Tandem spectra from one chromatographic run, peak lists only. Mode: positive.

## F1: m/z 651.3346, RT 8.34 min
m/z 126.0546 : 33%; 138.0546 : 17%; 144.0653 : 8%; 168.0649 : 13%; 186.0756 : 22%; 204.0862 : 100%; 205.0891 : 7%; 246.0973 : 15%; 311.2722 : 4%; 336.1293 : 7%; 378.1393 : 7%; 540.1936 : 8%; 649.3047 : 5%.

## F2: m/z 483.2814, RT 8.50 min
m/z 84.0443 : 5%; 126.0547 : 34%; 138.0547 : 30%; 144.0654 : 15%; 168.0652 : 13%; 186.0756 : 24%; 204.0862 : 100%; 205.0896 : 9%; 300.1079 : 7%.

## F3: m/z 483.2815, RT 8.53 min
m/z 84.0446 : 5%; 126.0545 : 33%; 138.0545 : 32%; 144.0652 : 15%; 168.0650 : 15%; 186.0757 : 21%; 204.0862 : 100%; 205.0896 : 8%; 300.1082 : 7%.

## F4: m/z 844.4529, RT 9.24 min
m/z 109.0278 : 5%; 127.0384 : 15%; 167.1059 : 13%; 169.0489 : 4%; 187.0595 : 5%; 229.0700 : 7%; 247.0803 : 24%; 287.0729 : 4%; 483.3465 : 5%; 723.4077 : 100%; 724.4111 : 45%; 725.4139 : 12%; 783.4283 : 59%; 784.4319 : 29%; 785.4349 : 6%; 844.4526 : 53%.

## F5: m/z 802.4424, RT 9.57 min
m/z 109.0281 : 20%; 127.0388 : 29%; 133.1004 : 6%; 137.0960 : 5%; 169.0491 : 9%; 187.0593 : 8%; 229.0703 : 23%; 247.0806 : 50%; 297.2207 : 17%; 419.3309 : 16%; 421.3450 : 6%; 437.3426 : 9%; 479.3158 : 7%; 681.3981 : 100%; 682.4013 : 45%; 683.4055 : 10%; 741.4172 : 8%; 802.4435 : 36%.

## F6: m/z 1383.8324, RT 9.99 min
m/z 109.0287 : 4%; 127.0386 : 13%; 169.0491 : 6%; 187.0599 : 10%; 229.0703 : 16%; 247.0808 : 100%; 248.0845 : 12%; 297.2208 : 4%; 419.3312 : 8%; 437.3412 : 12%; 455.3525 : 5%; 683.4166 : 8%.

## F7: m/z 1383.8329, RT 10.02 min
m/z 127.0387 : 11%; 169.0489 : 8%; 187.0600 : 9%; 229.0700 : 16%; 247.0807 : 100%; 248.0840 : 12%; 297.2210 : 4%; 419.3315 : 8%; 437.3405 : 14%; 455.3508 : 4%; 683.4166 : 8%; 684.4169 : 4%.

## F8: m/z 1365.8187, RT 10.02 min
m/z 127.0388 : 14%; 169.0490 : 7%; 187.0595 : 10%; 229.0697 : 21%; 247.0810 : 100%; 248.0841 : 11%; 419.3308 : 7%; 437.3406 : 4%; 548.3717 : 5%; 683.4169 : 7%.

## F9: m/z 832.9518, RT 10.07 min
m/z 109.0278 : 7%; 127.0385 : 25%; 135.1163 : 6%; 137.0956 : 6%; 169.0498 : 8%; 179.1063 : 6%; 187.0598 : 16%; 189.1629 : 6%; 205.0702 : 17%; 229.0700 : 22%; 229.1946 : 8%; 247.0812 : 100%; 248.0851 : 6%; 297.2223 : 6%; 419.3306 : 14%; 437.3417 : 31%; 455.3532 : 15%; 774.4437 : 8%.

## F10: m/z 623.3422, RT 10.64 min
m/z 126.0548 : 30%; 138.0548 : 16%; 168.0647 : 9%; 186.0758 : 20%; 204.0862 : 100%; 336.1296 : 11%; 498.1833 : 11%; 540.0065 : 16%.

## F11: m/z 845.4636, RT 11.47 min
m/z 109.0281 : 24%; 123.1165 : 8%; 127.0387 : 30%; 169.0496 : 20%; 187.0595 : 8%; 205.0708 : 7%; 229.0700 : 15%; 289.0914 : 66%; 290.0952 : 7%; 297.2214 : 7%; 419.3318 : 18%; 437.3411 : 8%; 723.4087 : 100%; 724.4117 : 41%; 725.4169 : 11%; 783.4292 : 14%; 843.4511 : 73%; 845.4585 : 13%.

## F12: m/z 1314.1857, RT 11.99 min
m/z 127.0385 : 8%; 169.0497 : 6%; 187.0594 : 5%; 229.0699 : 14%; 247.0808 : 100%; 248.0838 : 12%; 289.0911 : 5%; 297.2208 : 13%; 419.3302 : 17%; 437.3403 : 11%; 781.3868 : 8%; 841.4036 : 11%; 842.4065 : 7%; 882.4528 : 19%; 882.9534 : 20%; 883.4550 : 11%; 901.4252 : 7%; 902.4261 : 6%.

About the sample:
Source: Melophlus (sponge)
Preparation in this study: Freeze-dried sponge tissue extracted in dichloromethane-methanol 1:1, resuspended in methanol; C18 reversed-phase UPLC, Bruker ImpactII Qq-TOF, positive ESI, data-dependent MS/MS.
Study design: Marine sponges of many genera from several tropical locations were profiled by LC-MS/MS to study bromotyrosine alkaloids and their link to the microbiome. The design is observational, comparing sponge genera, with technical replicate injections per specimen.
This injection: extract: dichloromethane-methanol (1:1); setting: Guam; material: frozen sponge tissue; method: C18 reversed phase, positive ESI, Bruker ImpactII Qq-TOF
Dataset: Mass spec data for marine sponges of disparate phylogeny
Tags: Marine sponge, Natural products
